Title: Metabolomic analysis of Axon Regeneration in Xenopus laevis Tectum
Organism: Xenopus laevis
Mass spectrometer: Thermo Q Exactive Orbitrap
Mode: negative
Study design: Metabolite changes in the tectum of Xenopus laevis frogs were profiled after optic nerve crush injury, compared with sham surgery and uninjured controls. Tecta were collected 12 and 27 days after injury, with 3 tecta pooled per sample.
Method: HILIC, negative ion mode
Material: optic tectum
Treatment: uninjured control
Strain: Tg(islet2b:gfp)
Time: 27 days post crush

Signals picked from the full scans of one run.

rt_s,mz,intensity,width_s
765,123.9010,1.3e4,6
765,186.1031,1.2e4,10
765,203.9469,1.2e4,9
765,262.9764,1.2e4,9
765,191.8546,1.2e4,6
765,194.9149,1.2e4,6
765,214.1347,1.2e4,7
765,186.8830,1.1e4,12
765,135.9701,1.1e4,5
765,91.0021,1.0e4,7
765,129.9748,1.0e4,6
765,140.9118,1.0e4,6
765,126.8800,1.0e4,9
765,194.9883,9.5e3,8
765,148.0065,9.5e3,6
765,169.8733,9.4e3,6
765,188.9713,9.4e3,6
765,200.1189,9.3e3,15
765,170.9436,8.9e3,9
765,119.9459,8.6e3,6
765,92.9268,8.6e3,6
765,185.8652,8.4e3,9
765,218.9596,8.1e3,9
765,264.9347,8.0e3,6
765,439.6846,7.9e3,6
765,179.8413,7.4e3,13
765,182.8962,7.3e3,9
765,177.8442,7.1e3,5
765,206.9442,6.9e3,7
765,150.9407,6.7e3,8
765,173.0844,6.7e3,6
765,421.2272,6.7e3,12
765,441.6816,6.4e3,19
765,159.8780,6.1e3,16
765,330.9640,6.0e3,9
765,142.9090,6.0e3,6
765,196.9466,5.9e3,9
765,228.9940,5.7e3,18
765,298.0968,5.4e3,6
765,383.1575,5.0e3,9
765,238.9317,4.9e3,9
765,192.9284,4.9e3,8
765,181.8993,4.8e3,9
765,284.0811,4.6e3,6
765,248.8870,4.5e3,9
765,182.8995,4.5e3,13
765,116.9275,4.5e3,7
765,231.9315,4.3e3,6
765,196.9120,4.3e3,16
765,203.8441,4.2e3,8
765,157.8622,4.2e3,14
765,174.8643,4.1e3,9
765,222.0802,4.1e3,7
765,114.9888,4.1e3,6
765,182.9881,4.0e3,16
765,183.8891,3.9e3,13
765,162.9021,3.6e3,13
765,152.8829,3.6e3,8
765,188.9327,3.4e3,12
765,162.9816,3.4e3,13
765,172.9406,3.3e3,5
765,168.8749,3.3e3,9
765,232.1092,3.3e3,8
765,161.8491,3.3e3,12
765,145.9409,3.3e3,17
765,220.9600,3.3e3,17
765,146.9650,3.2e3,7
765,208.9397,3.2e3,20
765,125.8720,3.1e3,13
765,241.7578,3.1e3,7
765,258.8193,3.0e3,9
765,121.9430,2.9e3,14
765,242.9436,2.9e3,7
765,87.7144,2.7e3,7
765,265.8512,2.4e3,8
765,144.9909,2.4e3,21
765,68.9944,2.2e3,12
765,445.6756,2.2e3,6
765,87.7170,2.1e3,14
765,467.7159,2.0e3,15
765,87.7163,2.0e3,7
765,156.8948,2.0e3,9
765,231.0709,1.9e3,6
765,168.9118,1.6e3,12
775,219.8552,3.8e4,5
775,84.9500,3.6e4,5
775,207.8365,3.3e4,5
775,173.0908,3.0e4,5
775,193.8152,3.0e4,6
775,189.8576,2.7e4,4
775,92.0058,2.3e4,5
775,163.8388,1.9e4,4
775,190.9280,1.6e4,6
775,128.9586,1.5e4,4
775,223.8493,1.5e4,6
775,198.8080,1.4e4,9
775,119.0340,1.2e4,5
775,93.0068,9.0e3,4
775,94.9239,7.8e3,6
775,107.9927,7.1e3,5
775,87.7184,2.0e3,10
775,789.4697,1.7e3,8
775,142.8958,1.5e3,9
778,182.0220,3.7e3,8
778,117.9999,2.3e3,17
778,239.7605,1.5e3,12
779,87.7150,1.9e3,13
780,148.0065,5.0e3,9
780,190.8941,4.8e3,10
780,167.9310,3.4e3,12
780,116.0029,2.9e3,17
782,82.9707,1.8e4,6
783,187.8605,3.7e4,4
783,193.8151,3.7e4,4
783,218.0933,3.4e4,5
783,136.8621,3.4e4,4
783,235.0836,3.3e4,5
783,161.8416,2.8e4,4
783,180.9725,2.5e4,8
783,166.8325,2.5e4,9
783,189.8576,2.4e4,4
783,127.0003,1.7e4,7
783,170.8702,1.7e4,4
783,259.8165,1.7e4,10
783,128.9586,1.5e4,5
783,248.9606,1.4e4,7
783,136.8610,1.3e4,4
783,381.1605,1.1e4,4
783,172.8672,1.1e4,4
783,180.8991,1.1e4,20
783,286.0813,8.9e3,15
783,102.9557,7.7e3,4
783,200.1189,7.6e3,4
783,262.9765,7.1e3,7
783,186.1032,7.0e3,21
783,155.8734,6.9e3,9
783,184.8859,6.3e3,5
783,256.8221,4.4e3,20
783,253.8270,4.3e3,10
783,142.9089,4.3e3,12
783,116.9275,3.1e3,22
783,221.8004,3.0e3,15
783,146.9651,3.0e3,34
783,87.7162,2.1e3,22
783,280.0704,2.0e3,20
783,114.9888,1.8e3,22
783,298.0968,1.7e3,15
783,153.8677,1.7e3,12
787,219.8552,4.2e4,6
787,82.9707,2.0e4,4
787,179.8413,5.4e3,9
787,164.8385,5.0e3,6
787,197.8022,4.7e3,8
787,218.9596,3.5e3,16
787,161.8491,2.8e3,8
787,231.0710,1.9e3,15
788,789.4319,2.0e3,23
789,92.0059,1.4e4,4
789,187.8606,1.1e4,3
789,102.9557,8.6e3,6
789,107.9927,5.5e3,6
789,94.9894,5.5e3,5
789,237.8614,1.6e3,17
790,382.1640,2.2e3,16
790,256.9944,1.6e3,15
791,789.4489,2.3e3,36
792,150.9408,2.7e3,16
792,384.9360,2.4e3,15
792,179.8407,1.9e3,7
792,215.8683,1.5e3,19
794,418.6058,3.7e3,12
794,415.6474,2.0e3,16
794,183.8891,1.8e3,19
795,158.8460,4.2e4,7
795,180.9725,3.8e4,4
795,161.8416,3.4e4,7
795,193.8152,3.2e4,4
795,187.8605,3.0e4,7
795,235.0836,2.4e4,10
795,127.0003,2.2e4,7
795,248.9607,2.1e4,7
795,159.8444,1.9e4,9
795,163.8387,1.9e4,5
795,170.8702,1.7e4,7
795,223.8493,1.6e4,8
795,123.9011,1.2e4,7
795,209.8335,1.2e4,7
795,119.0340,1.1e4,5
795,204.9438,1.1e4,17
795,262.9765,9.8e3,7
795,200.8051,9.3e3,14
795,330.9641,7.5e3,9
795,316.9483,7.4e3,17
795,189.9311,7.4e3,15
795,135.9701,7.1e3,14
795,169.8733,6.9e3,10
795,129.9748,6.5e3,7
795,170.9436,6.4e3,20
795,196.9466,6.4e3,10
795,174.9555,6.4e3,7
795,138.8592,6.2e3,8
795,177.8442,5.9e3,19
795,125.8993,5.8e3,8
795,264.9348,5.4e3,6
795,238.9318,5.3e3,9
795,171.8704,5.0e3,8
795,258.8191,4.7e3,8
795,113.9879,4.2e3,9
795,211.0648,4.2e3,9
795,125.8981,3.9e3,9
795,416.6088,3.5e3,23
795,332.9224,3.2e3,7
795,206.9442,3.2e3,19
795,152.8829,3.2e3,9
795,150.8858,3.1e3,19
795,229.8842,3.1e3,10
795,279.8669,3.0e3,14
795,166.8342,2.9e3,20
795,116.9715,2.8e3,15
795,136.9089,2.8e3,20
795,248.8872,2.8e3,16
795,211.8306,2.6e3,8
795,265.8513,2.4e3,7
795,471.7100,2.3e3,14
795,223.7984,2.2e3,15
795,127.8963,2.0e3,10
795,311.1692,1.8e3,10
795,325.1847,1.7e3,20
797,82.9707,2.8e4,6
797,84.9500,2.4e4,17
797,441.6818,1.8e4,12
797,92.0058,1.7e4,5
797,92.9268,1.2e4,16
797,443.6789,1.1e4,12
797,437.6877,7.9e3,6
797,469.7129,4.5e3,16
797,467.7159,4.3e3,6
797,104.9528,4.3e3,9
797,445.6759,4.2e3,6
797,411.6535,3.5e3,14
797,413.6505,3.3e3,17
797,96.9589,2.6e3,8
797,409.6568,2.4e3,10
797,87.7140,1.5e3,15
798,87.7185,2.1e3,8
798,87.7157,1.5e3,22
799,87.7167,2.0e3,12
801,132.8669,3.2e4,4
801,134.8937,2.9e3,7
805,205.8393,3.9e4,4
805,207.8364,3.6e4,4
805,193.8151,3.6e4,4
805,219.8551,3.4e4,4
805,221.8522,2.8e4,4
805,82.9707,2.6e4,4
805,161.8415,2.5e4,4
805,158.8459,2.3e4,4
805,136.8621,2.3e4,4
805,259.8165,2.3e4,7
805,180.9725,2.2e4,4
805,159.8444,1.9e4,7
805,198.8080,1.7e4,7
805,209.0678,1.2e4,7
805,223.8493,1.1e4,6
805,248.9607,1.1e4,5
805,209.8335,1.1e4,7
805,127.0003,9.4e3,5
805,136.8610,9.0e3,5
805,189.8576,8.9e3,9
805,91.0010,6.0e3,9
805,68.9944,1.7e3,3
808,84.9500,4.1e4,4
808,218.0933,3.5e4,7
808,235.0836,2.9e4,7
808,92.0058,2.4e4,6
808,92.9268,2.0e4,7
808,258.0468,2.0e4,4
808,381.1606,1.2e4,4
808,93.0067,1.1e4,9
808,107.9927,8.2e3,4
808,94.9894,6.2e3,5
808,228.9940,4.1e3,7
808,262.9765,3.9e3,18
808,129.9748,3.6e3,7
808,222.0802,3.4e3,14
808,789.4649,2.1e3,9
808,155.8648,1.5e3,16
811,167.8359,1.7e3,12
814,82.9707,3.6e4,4
814,102.9556,1.4e4,4
814,128.9586,1.2e4,3
814,414.6120,1.6e3,10
815,164.8358,4.0e4,4
815,84.9500,3.6e4,4
815,92.0058,2.4e4,4
815,439.6848,1.9e4,5
815,92.9268,1.7e4,4
815,180.9725,1.3e4,4
815,94.9239,1.2e4,4
815,209.8335,1.1e4,5
815,94.9894,9.1e3,6
815,248.9606,8.4e3,5
815,119.0339,8.4e3,8
815,187.8606,5.8e3,7
815,469.7131,4.7e3,7
815,194.9883,3.8e3,5
815,137.0082,3.0e3,6
815,264.9348,2.5e3,9
815,88.0028,2.4e3,6
815,180.8991,2.3e3,8
815,206.9442,2.1e3,8
815,87.7153,1.7e3,30
816,207.8365,3.8e4,5
816,221.8523,3.7e4,5
816,205.8394,3.7e4,5
816,134.8649,3.7e4,4
816,219.8552,3.6e4,5
816,259.8165,3.6e4,5
816,218.0933,3.4e4,5
816,235.0837,3.0e4,7
816,161.8415,2.9e4,5
816,136.8622,2.3e4,5
816,441.6817,2.3e4,5
816,159.8444,2.2e4,5
816,158.8460,1.6e4,5
816,123.9011,1.3e4,5
816,164.8387,1.3e4,3
816,381.1607,1.1e4,5
816,163.8386,1.1e4,5
816,127.0003,9.1e3,5
816,253.8271,8.6e3,5
816,140.9119,8.5e3,7
816,136.8610,7.2e3,5
816,186.1032,7.1e3,7
816,188.8970,7.1e3,10
816,214.1347,6.5e3,10
816,467.7160,6.2e3,9
816,256.8222,6.0e3,9
816,135.9701,5.9e3,7
816,169.8733,5.9e3,6
816,258.8192,5.8e3,7
816,148.0065,5.7e3,10
816,119.9459,5.5e3,7
816,200.1190,5.5e3,4
816,189.9312,5.2e3,5
816,116.0029,4.9e3,10
816,177.8442,4.9e3,9
816,125.8993,4.8e3,9
816,471.7099,4.7e3,7
816,170.8702,4.6e3,9
816,150.8858,4.0e3,7
816,179.8414,3.9e3,5
816,383.1577,3.7e3,10
816,261.8135,3.7e3,8
816,152.8829,3.6e3,6
816,316.9483,3.4e3,7
816,236.0961,3.4e3,14
816,280.0703,3.3e3,8
816,265.8513,3.3e3,8
816,256.9944,3.0e3,9
816,279.8669,3.0e3,8
816,217.8599,2.8e3,6
816,281.8639,2.8e3,8
816,70.9448,2.6e3,10
816,183.8892,2.6e3,6
816,118.9298,2.6e3,10
816,157.8713,2.6e3,8
816,245.9475,2.5e3,9
816,238.9317,2.4e3,5
816,150.9407,2.2e3,9
816,254.9974,2.2e3,9
816,181.8993,2.1e3,6
816,144.0344,2.0e3,7
816,209.0615,1.9e3,6
816,267.8483,1.7e3,8
816,154.8977,1.5e3,8
817,162.8417,8.7e3,12
817,125.8981,2.4e3,8
817,332.9223,2.0e3,9
817,278.0733,1.5e3,7
819,108.9009,1.7e3,9
819,121.9430,1.6e3,7
821,789.4566,1.5e3,8
823,132.8669,3.7e4,4
823,82.9707,3.7e4,4
823,193.8151,2.3e4,4
823,102.9557,1.4e4,3
823,180.9725,1.2e4,4
823,92.9268,1.2e4,5
823,128.9586,1.0e4,4
823,107.9927,7.4e3,4
823,212.9789,2.8e3,6
823,146.9651,2.7e3,8
823,325.1847,2.1e3,9
828,87.7154,1.8e3,7
828,87.7167,1.6e3,49
829,136.8621,4.1e4,3
829,84.9499,4.1e4,3
829,180.9725,3.3e4,3
829,128.9586,3.0e4,3
